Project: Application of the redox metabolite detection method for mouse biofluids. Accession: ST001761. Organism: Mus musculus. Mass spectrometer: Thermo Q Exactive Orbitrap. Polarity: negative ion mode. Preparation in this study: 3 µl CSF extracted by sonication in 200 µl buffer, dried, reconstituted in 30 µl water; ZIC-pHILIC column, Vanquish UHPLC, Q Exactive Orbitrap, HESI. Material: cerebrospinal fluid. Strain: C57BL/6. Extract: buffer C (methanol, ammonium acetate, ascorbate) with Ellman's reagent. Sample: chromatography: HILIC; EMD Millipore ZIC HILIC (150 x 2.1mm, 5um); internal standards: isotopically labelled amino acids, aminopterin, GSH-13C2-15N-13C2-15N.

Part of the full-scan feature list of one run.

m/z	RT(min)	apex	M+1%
131.036	0.13	8.0e4	-
184.938	0.13	5.0e4	-
93.019	0.36	3.5e4	-
143.108	0.46	7.1e5	-
169.087	0.56	4.4e4	-
115.076	0.73	3.7e5	-
76.970	0.79	2.5e5	-
169.087	0.81	4.1e4	-
135.030	0.89	1.8e5	-
134.047	0.91	3.9e4	-
143.108	0.94	6.4e5	-
114.936	1.01	4.7e4	-
93.019	1.16	4.5e4	-
169.087	1.19	4.6e4	-
143.108	1.34	6.7e5	-
93.035	1.34	1.9e5	-
74.991	1.34	6.9e4	-
135.971	1.39	8.0e5	-
135.030	1.39	1.7e5	-
114.936	1.39	6.1e4	-
76.970	1.49	2.6e5	-
99.009	1.49	5.4e4	-
135.971	1.54	7.7e5	-
96.977	1.56	9.5e4	-
169.087	1.64	3.8e4	-
135.971	1.67	7.7e5	-
121.029	1.72	3.2e5	-
134.047	1.72	3.7e4	-
135.971	1.79	8.1e5	-
410.001	1.79	6.0e4	-
507.974	1.79	4.2e4	-
438.991	1.82	9.8e4	-
114.936	1.82	4.5e4	-
309.174	1.84	1.1e5	-
353.201	1.84	5.8e4	-
297.153	1.84	4.1e5	13
485.992	1.84	1.4e5	18
394.007	1.84	1.3e5	19
410.012	1.84	7.9e4	-
456.963	1.84	6.7e4	-
506.979	1.87	2.8e5	19
224.002	1.87	1.9e5	-
378.987	1.87	1.5e5	-
426.999	1.87	1.1e5	-
349.030	1.87	6.7e4	-
435.959	1.87	6.5e4	-
341.060	1.87	6.3e4	-
257.990	1.87	6.3e4	-
225.010	1.87	4.5e4	-
169.087	1.87	4.3e4	-
293.143	1.87	3.7e4	-
321.997	1.89	3.9e4	-
868.988	1.89	1.4e5	-
313.079	1.89	1.2e5	-
94.114	1.89	8.4e4	-
289.024	1.89	7.6e4	-
94.113	1.89	7.2e4	-
94.753	1.89	7.1e4	-
382.998	1.89	6.2e4	-
371.066	1.89	5.9e4	-
334.001	1.89	5.3e4	-
93.019	1.89	4.1e4	-
486.940	1.89	4.0e4	-
167.038	1.89	3.7e4	-
102.247	1.89	3.5e4	-
689.155	1.91	1.6e5	38
675.139	1.91	6.9e4	58
332.006	1.91	6.1e5	-
440.953	1.91	4.5e5	15
349.009	1.91	4.4e5	-
391.025	1.91	4.2e5	21
180.012	1.91	3.4e5	-
334.994	1.91	3.2e5	-
260.992	1.91	3.1e5	18
275.979	1.91	3.1e5	-
248.080	1.91	3.1e5	29
276.988	1.91	2.2e5	-
290.991	1.91	2.2e5	-
350.017	1.91	1.9e5	-
305.018	1.91	1.8e5	19
168.966	1.91	1.4e5	-
854.973	1.91	1.3e5	-
322.998	1.91	1.3e5	-
801.016	1.91	1.2e5	-
815.032	1.91	1.1e5	-
259.984	1.91	1.1e5	-
426.987	1.91	9.3e4	-
363.978	1.91	8.7e4	-
735.176	1.91	8.0e4	-
165.002	1.91	7.9e4	-
105.751	1.91	7.6e4	-
420.034	1.91	7.2e4	-
721.160	1.91	6.9e4	-
138.002	1.91	6.8e4	-
154.997	1.91	6.4e4	-
336.002	1.91	5.8e4	-
257.239	1.91	5.8e4	-
305.977	1.91	5.8e4	-
388.061	1.91	5.7e4	-
481.038	1.91	5.0e4	-
